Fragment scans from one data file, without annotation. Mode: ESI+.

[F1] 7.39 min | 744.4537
# m/z	relative abundance
105.0703	610
105.0719	596
105.0735	338
106.0738	301
121.0640	347
121.0658	427
121.0693	314
131.0855	366
147.1091	338
192.1115	296
195.1284	413
221.1397	301
225.1290	305
416.9405	667
744.4508	385
744.4551	671
744.4594	1000
744.4637	441

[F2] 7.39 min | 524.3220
# m/z	relative abundance
105.0687	363
105.0703	993
105.0719	577
105.0735	302
121.0658	1000
121.0693	466
177.1126	288
357.2109	313
403.2381	395
404.2415	302
463.2704	359
507.2923	697
507.2959	697
507.2994	915
508.2965	438
508.3036	520
524.3214	729
524.3251	302

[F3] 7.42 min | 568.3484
# m/z	relative abundance
105.0687	273
105.0703	1000
105.0719	450
105.0735	322
115.0887	540
121.0675	322
131.0892	343
177.1126	343
309.1994	360
447.2685	474
463.2636	270
551.3214	882
551.3250	602
552.3199	349
552.3311	308
568.3445	381
568.3483	329
568.3521	356

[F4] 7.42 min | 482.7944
# m/z	relative abundance
102.0678	266
103.0376	251
105.0703	1000
105.0719	611
105.0735	201
119.0882	195
121.0675	151
131.0855	165
133.0651	232
134.0897	149
136.9892	142
225.1029	149
241.0941	153
241.0991	134
362.6974	134
387.7269	132
404.6927	132
465.2419	197

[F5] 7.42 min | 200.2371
# m/z	relative abundance
116.1456	91
116.1473	46
200.2385	829
200.2407	1000

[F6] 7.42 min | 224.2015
# m/z	relative abundance
95.0884	357
105.0331	794
107.0509	536
107.0885	741
122.9141	777
123.0140	420
127.0569	571
136.0899	411
139.0406	1000
147.0823	491
149.0957	919
177.0726	464
177.0915	447
182.9774	447
183.0330	98
190.0538	375
204.9959	598
209.0910	527

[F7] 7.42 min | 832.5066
# m/z	relative abundance
105.0654	233
105.0687	152
105.0703	897
105.0719	864
105.0735	153
105.0752	233
121.0658	156
121.0675	689
121.0693	145
131.0711	135
131.0892	137
133.0870	1000
133.0888	649
832.4977	308
832.5023	818
832.5068	341
832.5114	842
832.5159	548

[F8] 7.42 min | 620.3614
# m/z	relative abundance
102.0662	406
102.0694	1000
103.0392	451
119.0331	345
125.0927	394
131.0729	285
248.1603	516
293.6962	272
360.9930	646
380.0084	321
382.2450	378
382.4459	402
392.2300	451
397.2219	285
398.9340	354
415.2353	744
526.8502	386
568.3220	402

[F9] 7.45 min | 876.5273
# m/z	relative abundance
105.0687	134
105.0703	462
105.0719	349
105.0735	170
105.0752	105
106.0754	159
121.0658	546
121.0675	443
121.0693	185
133.0851	150
133.0870	323
133.0888	462
133.1015	101
177.1147	76
876.5218	174
876.5264	479
876.5311	384
876.5358	1000

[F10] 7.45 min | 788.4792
# m/z	relative abundance
105.0703	1000
106.0819	94
117.0945	57
119.0486	122
121.0675	475
122.0711	81
131.0928	58
133.0888	334
133.1034	70
149.0976	121
150.1047	65
165.0923	60
201.1160	71
771.4539	83
771.4627	92
772.4550	59
788.4759	610
788.4848	836

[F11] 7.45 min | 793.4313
# m/z	relative abundance
105.0703	152
122.0711	67
133.0888	118
142.9396	196
365.2026	19
635.0374	74
791.4962	25
793.4313	241
793.4358	1000
793.4402	274

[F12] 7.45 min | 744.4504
# m/z	relative abundance
105.0703	183
105.0719	686
105.0735	129
105.0833	193
117.0705	134
121.0658	565
121.0675	1000
133.0888	527
147.0823	149
149.0976	136
175.1119	136
709.4138	121
727.4361	115
744.4422	236
744.4465	144
744.4508	662
744.4551	684
744.4594	607

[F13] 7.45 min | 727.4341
# m/z	relative abundance
105.0703	1000
105.0719	216
115.0769	596
119.0848	293
121.0658	280
124.0820	560
133.0870	161
133.0888	211
147.0823	408
269.1564	243
315.1913	206
316.2162	569
363.9173	372
472.6712	477
473.3139	482
537.3519	266
551.3584	436
727.4318	592

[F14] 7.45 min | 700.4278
# m/z	relative abundance
105.0687	247
105.0703	188
105.0719	993
106.0770	233
117.0911	300
120.0594	219
121.0640	265
121.0658	564
121.0675	352
133.0870	216
133.0888	585
147.0880	230
177.1147	185
683.3928	167
683.4052	206
700.4184	199
700.4268	1000
700.4309	651

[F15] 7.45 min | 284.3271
# m/z	relative abundance
95.0899	317
149.1324	313
176.0374	301
186.2216	410
186.2281	129
209.1893	56
284.3313	1000

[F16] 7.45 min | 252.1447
# m/z	relative abundance
104.1087	1000
104.1103	449
104.1168	153
105.0719	224
118.8745	207
119.0365	214
119.0900	189
139.1132	138
150.8723	151
167.1126	194
173.1351	148
203.0907	140
205.1294	143
209.1390	148
211.0814	209
233.1228	153
252.1417	181
252.1468	350

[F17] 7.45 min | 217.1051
# m/z	relative abundance
97.9340	82
97.9918	161
134.9346	137
138.9530	106
156.9654	102
156.9694	168
190.0864	94
217.1046	893
217.1069	1000

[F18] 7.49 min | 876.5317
# m/z	relative abundance
105.0703	500
105.0719	515
105.0735	833
106.0721	197
106.0738	194
121.0640	220
121.0658	583
133.0870	215
133.0888	550
133.0906	391
147.0804	192
221.1374	197
265.1658	210
311.2061	225
876.5264	386
876.5311	730
876.5358	1000
876.5405	270

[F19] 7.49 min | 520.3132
# m/z	relative abundance
97.1006	399
97.1038	585
101.0613	233
112.9945	462
125.0980	286
153.0972	309
228.1360	216
315.1829	316
318.1862	199
397.2219	276
398.2241	223
398.2304	193
415.2353	1000
415.2417	389
442.0303	243
485.0752	176
485.2771	761
486.2802	189

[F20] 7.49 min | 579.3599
# m/z	relative abundance
105.0703	591
105.0719	1000
105.0735	186
121.0658	429
121.0693	274
147.0823	314
243.1523	259
338.7327	171
418.6621	158
518.8177	543
570.8450	290
570.8488	285
570.8526	166
570.8564	223
571.3473	176
571.8574	209
579.3604	304
579.3641	373

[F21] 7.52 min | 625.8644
# m/z	relative abundance
105.0703	1000
105.0719	762
117.0928	451
121.0640	410
133.0888	402
149.0976	251
180.1094	301
298.1762	295
317.7101	260
331.1958	243
364.2128	292
386.2409	257
472.6747	243
623.8887	301
623.8926	598
625.8638	366
625.8677	279
625.8717	317

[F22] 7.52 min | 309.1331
# m/z	relative abundance
184.8354	138
202.8498	153
208.8671	205
246.0315	69
267.9600	202
309.1299	169
309.1327	1000
309.1355	729

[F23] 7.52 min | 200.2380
# m/z	relative abundance
116.1473	31
117.1475	55
200.2385	1000
200.2407	501

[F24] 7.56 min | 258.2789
# m/z	relative abundance
240.2729	67
258.2787	253
258.2812	1000

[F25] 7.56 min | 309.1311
# m/z	relative abundance
111.0443	104
123.0894	136
133.8812	132
167.0023	126
173.1206	77
184.8354	96
186.8302	75
209.1573	143
226.8965	159
227.0632	69
245.0534	118
251.8833	126
268.9905	185
274.1048	79
309.1272	193
309.1299	126
309.1327	1000
309.1355	397

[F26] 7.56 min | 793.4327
# m/z	relative abundance
324.6969	350
517.2388	284
651.2477	164
750.1791	126
756.3030	290
793.4269	497
793.4313	229
793.4402	1000

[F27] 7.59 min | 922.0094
# m/z	relative abundance
747.0616	86
820.8843	188
825.5407	163
850.5730	121
883.3892	160
893.9557	93
922.0064	1000
922.0208	958

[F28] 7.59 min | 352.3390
# m/z	relative abundance
97.1006	239
99.0632	235
101.0788	342
127.0961	261
127.0979	184
141.1110	291
222.2362	226
228.2219	303
259.2447	218
309.2994	218
309.3022	214
311.3120	663
311.3148	1000
311.3176	461
312.3194	201
329.3205	487
347.3344	350

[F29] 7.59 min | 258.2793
# m/z	relative abundance
240.2704	23
240.2753	6
258.2787	321
258.2812	1000

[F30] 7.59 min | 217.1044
# m/z	relative abundance
132.9430	266
133.9287	247
156.9595	208
158.9316	170
166.9492	108
217.1023	1000
217.1046	390
217.1069	641

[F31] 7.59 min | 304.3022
# m/z	relative abundance
212.2379	45
212.2402	146
212.2425	59
213.2428	42
304.2979	155
304.3006	310
304.3034	1000
304.3061	769

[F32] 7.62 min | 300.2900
# m/z	relative abundance
104.0732	44
104.0765	50
300.2892	298
300.2920	1000

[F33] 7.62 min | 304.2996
# m/z	relative abundance
212.2355	12
212.2425	33
212.2448	22
304.3006	259
304.3034	1000

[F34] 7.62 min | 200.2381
# m/z	relative abundance
116.1439	55
116.1456	84
116.1473	40
116.1559	14
200.2385	1000
200.2407	880

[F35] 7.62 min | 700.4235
# m/z	relative abundance
102.0694	190
105.0703	288
106.0770	256
121.0675	187
122.0694	170
129.0939	175
133.0870	269
160.1151	241
177.1168	175
235.1225	185
251.1465	143
339.1953	155
368.9326	251
481.2612	167
533.3118	143
574.9338	150
682.1994	153
700.4309	1000

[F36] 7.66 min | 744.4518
# m/z	relative abundance
97.1038	191
103.0536	188
105.0703	220
105.0719	543
106.0770	289
121.0675	584
121.0693	318
124.0785	358
130.1626	269
131.0928	208
133.0888	231
165.0943	211
191.1337	173
215.1300	214
358.1433	275
744.4465	263
744.4508	1000
744.4551	185

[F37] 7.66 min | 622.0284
# m/z	relative abundance
167.9410	43
269.9399	70
472.7365	49
524.7015	70
533.6768	63
564.5759	62
592.8535	51
622.0349	1000

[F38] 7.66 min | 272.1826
# m/z	relative abundance
96.9279	495
109.1012	682
112.9693	243
114.9193	991
114.9210	421
116.0639	542
130.9987	972
188.9183	794
188.9204	701
212.9245	1000
229.9512	374

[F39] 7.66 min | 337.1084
# m/z	relative abundance
104.0636	396
134.0769	324
153.0307	333
237.1623	261
255.2124	319
276.9640	391
318.2173	300
337.1060	1000
337.1089	169

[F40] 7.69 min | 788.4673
# m/z	relative abundance
105.0719	348
106.0754	1000
121.0640	354
121.0693	243
133.0888	972
133.0906	354
147.0861	464
178.1108	243
181.9955	287
311.2005	287
315.1829	547
627.9450	425
710.2684	226
725.3534	282
735.8310	215
758.4862	348
772.4726	320
788.4715	519

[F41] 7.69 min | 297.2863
# m/z	relative abundance
97.1022	407
97.1038	283
102.1285	83
129.0813	287
142.1623	219
186.2216	309
186.2238	1000
186.2259	430
214.2547	253
254.2867	238
282.2063	38
282.2806	268
297.2900	521

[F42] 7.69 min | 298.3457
# m/z	relative abundance
139.1505	60
186.2238	31
298.3427	162
298.3454	239
298.3481	1000

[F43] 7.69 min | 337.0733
# m/z	relative abundance
95.0498	144
95.9672	251
213.8548	188
236.8752	33
238.8665	171
256.8737	254
256.9091	28
260.9496	182
281.0527	66
281.0553	312
281.0633	193
292.1545	152
294.9649	116
337.0740	1000
337.0769	815

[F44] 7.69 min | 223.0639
# m/z	relative abundance
115.0023	72
115.0040	81
119.0003	85
119.0020	64
133.0141	121
137.0113	79
151.0257	97
151.0276	64
164.9867	61
191.0026	76
191.0048	66
207.0327	423
207.0350	1000
207.0372	438
208.0344	97
208.0367	136
208.0389	62
209.0156	83

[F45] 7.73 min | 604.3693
# m/z	relative abundance
125.0998	343
136.1249	302
190.1235	327
214.9654	362
263.1650	394
294.7560	489
298.8588	394
349.7093	381
357.9908	390
385.8435	352
399.2370	451
399.2402	1000
399.2465	327
415.2321	340
476.2338	302
569.3358	355
569.3395	378
604.3712	346

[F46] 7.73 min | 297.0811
# m/z	relative abundance
109.0665	206
163.0075	249
163.0418	271
207.0372	265
209.0133	215
215.8909	231
228.9028	188
256.9091	240
261.0824	320
262.0843	185
263.1342	255
263.1548	160
281.0500	1000
281.0527	735
281.0553	231
281.0580	600
282.0523	169
282.0603	160

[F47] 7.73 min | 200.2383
# m/z	relative abundance
116.1473	90
200.2385	510
200.2407	1000

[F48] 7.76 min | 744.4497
# m/z	relative abundance
100.1135	364
105.0703	829
121.0658	368
121.0675	500
133.0906	702
147.0804	342
147.0823	702
149.0996	526
336.2187	447
397.2471	316
455.3422	316
485.2736	333
522.0082	329
744.4422	329
744.4465	553
744.4508	412
744.4551	1000
744.4594	938

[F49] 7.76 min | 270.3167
# m/z	relative abundance
186.2281	17
270.3165	1000
270.3191	826

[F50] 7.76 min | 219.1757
# m/z	relative abundance
95.0884	32
103.0568	43
105.0703	103
105.0719	129
105.0735	23
107.0869	28
107.0885	45
119.0848	22
119.0882	36
121.0658	29
121.0693	22
129.0723	30
142.0813	23
146.0740	23
146.0759	26
219.1749	378
219.1772	1000
219.1795	321

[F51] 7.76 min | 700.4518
# m/z	relative abundance
105.0719	331
105.0768	612
105.0784	1000
107.0869	645
121.0675	959
143.1078	347
209.1184	427
227.1322	612
269.1642	492
431.7711	500
463.2977	612
594.8830	194
602.2131	242
643.3835	492
683.4092	693
683.4216	387
700.4477	371
700.4602	588

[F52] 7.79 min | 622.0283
# m/z	relative abundance
103.0408	84
111.0809	89
125.9939	48
287.1522	86
408.7178	77
476.5546	88
481.7397	54
520.6515	70
523.6956	48
538.6715	51
540.6171	47
546.6745	55
547.5505	76
566.6881	56
622.0231	180
622.0270	458
622.0309	622
622.0349	1000

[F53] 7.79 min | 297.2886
# m/z	relative abundance
97.1006	1000
101.0375	903
152.9798	118
200.2363	710
247.2500	623
297.2927	806

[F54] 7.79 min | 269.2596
# m/z	relative abundance
102.1285	174
102.1301	362
186.2216	430
186.2238	407
186.2259	1000
186.2281	244
186.2302	191
187.2300	110
226.2543	146

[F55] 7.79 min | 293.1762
# m/z	relative abundance
99.0443	250
107.0509	227
109.0632	201
111.0460	804
135.0448	317
135.0815	206
141.0922	281
181.0523	417
186.8281	211
195.1041	227
209.1184	211
209.1230	464
209.1321	234
220.1046	271
222.0525	234
237.1136	1000
237.1161	497
237.1185	302

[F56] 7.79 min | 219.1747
# m/z	relative abundance
105.0687	62
105.0703	197
106.0738	70
117.0723	63
121.0658	133
129.0688	73
129.0723	88
131.0493	66
133.1015	89
145.0673	95
145.1054	63
147.0823	70
147.0842	85
147.1168	63
156.0955	88
160.0912	95
219.1749	259
219.1772	1000

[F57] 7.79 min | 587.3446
# m/z	relative abundance
97.1006	1000
97.1038	254
101.0962	421
109.1012	213
125.0980	437
126.1004	472
133.0870	437
381.2292	518
397.2219	274
397.2345	360
400.2480	274
415.2289	442
415.2353	279
415.2385	234
415.2450	264
551.3139	427
551.3325	218
569.3358	675

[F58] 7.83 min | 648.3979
# m/z	relative abundance
102.0678	460
103.0745	600
110.1071	410
126.1022	410
153.1323	410
227.1299	510
291.8386	645
298.1953	695
397.2251	695
403.7650	330
415.2353	1000
425.2614	350
443.2638	540
444.2657	430
595.3533	335
631.3631	390
631.3750	835
648.3916	330

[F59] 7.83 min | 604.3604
# m/z	relative abundance
97.1022	986
109.0995	462
109.1028	1000
125.0962	572
125.0980	566
131.0928	340
171.1034	547
227.1299	317
293.1981	314
397.2251	408
399.2339	320
399.2402	609
399.2433	725
415.2353	527
569.3358	725
570.3392	405
587.3411	445
587.3488	337

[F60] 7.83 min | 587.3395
# m/z	relative abundance
97.1022	281
97.1084	344
101.0597	270
111.0809	382
113.0617	355
125.0962	291
125.0980	706
126.1004	314
143.1135	331
353.2466	328
399.2339	521
399.2402	1000
399.2433	274
399.2465	416
415.2385	561
415.2417	399
569.3358	510
569.3395	456

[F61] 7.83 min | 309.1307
# m/z	relative abundance
98.9767	110
107.0853	101
113.9793	89
126.9696	32
148.0940	102
149.0243	77
169.1042	104
184.8376	107
187.0290	113
192.9118	117
206.8895	168
209.0476	74
209.1664	33
227.0584	75
248.8105	75
250.0209	90
269.1694	42
309.1327	1000

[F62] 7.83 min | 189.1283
# m/z	relative abundance
103.0585	152
115.0548	161
115.0565	201
119.0865	328
119.0882	570
119.0900	281
128.0635	143
141.0697	327
141.0716	449
141.0734	327
141.0753	304
155.0862	160
155.0902	162
171.1178	302
171.1220	148
189.1268	437
189.1290	534
189.1312	1000

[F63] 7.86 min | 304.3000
# m/z	relative abundance
212.2402	99
212.2425	115
304.2979	173
304.3006	596
304.3034	1000

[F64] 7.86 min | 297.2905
# m/z	relative abundance
97.1022	195
183.2126	216
254.2867	294
297.2927	1000

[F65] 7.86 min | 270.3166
# m/z	relative abundance
184.2065	12
186.2238	12
186.2259	18
187.2257	17
187.2279	7
270.3165	389
270.3191	1000

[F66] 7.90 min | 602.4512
# m/z	relative abundance
133.0851	348
133.0870	623
133.1015	401
134.0934	357
223.1535	353
435.3445	140
459.2826	242
460.2822	300
546.1315	126
550.2717	48
552.1565	116
583.3420	53
585.4240	879
585.4278	169
585.4393	121
587.3718	242
602.4497	1000

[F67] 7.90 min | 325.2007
# m/z	relative abundance
95.0498	248
111.0460	552
113.0583	255
119.0882	267
135.0448	230
175.0806	245
191.1075	304
209.1207	230
209.1253	328
213.0928	264
237.1136	1000
237.1161	503
238.1197	313
244.7863	245
269.1408	715
284.0223	371
293.1791	344
305.1833	245

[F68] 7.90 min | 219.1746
# m/z	relative abundance
95.0498	81
108.0457	81
109.0649	118
119.0882	282
124.0890	81
128.0618	132
129.0652	112
129.0705	129
131.0530	89
131.0855	94
131.0873	102
148.0940	102
159.1209	115
163.1165	98
173.0977	102
203.1425	95
219.1749	482
219.1772	1000

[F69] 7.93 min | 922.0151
# m/z	relative abundance
134.9585	63
411.7071	27
681.4896	34
697.4229	51
700.4686	68
702.5278	59
709.6284	52
740.4979	67
766.4453	46
785.0142	48
826.3037	65
842.6782	54
879.2702	62
922.0064	1000
922.0112	461
922.0160	625
922.0208	394
922.0256	239

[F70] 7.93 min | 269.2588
# m/z	relative abundance
128.1476	328
186.2216	822
186.2238	1000
186.2259	850
187.2279	511
269.2627	378

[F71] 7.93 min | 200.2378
# m/z	relative abundance
116.1439	24
116.1456	112
117.1492	28
200.2385	220
200.2407	1000

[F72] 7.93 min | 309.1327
# m/z	relative abundance
112.0775	175
166.0663	194
186.8302	199
192.0699	70
246.7856	167
248.8578	111
250.9162	94
266.8204	156
293.1737	178
309.1299	159
309.1327	391
309.1355	1000

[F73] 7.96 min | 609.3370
# m/z	relative abundance
103.0568	420
105.0719	446
125.0980	390
132.0916	351
199.1264	528
280.1818	290
285.1420	268
360.8759	260
406.0991	48
424.2876	160
443.2870	268
542.0952	203
549.1602	56
593.3346	216
595.3610	299
609.3385	1000

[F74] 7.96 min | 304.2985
# m/z	relative abundance
212.2332	708
212.2402	313
212.2425	308
223.8032	54
304.3006	1000

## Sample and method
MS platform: timsTOF fleX
Run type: blank
Method: timsTOF fleX
Study: TIMSCONVERT Raw Data LC-TIMS-MS/MS MALDI-TIMS-qTOF-DD MAALDI-TIMS-qTOF-IMS
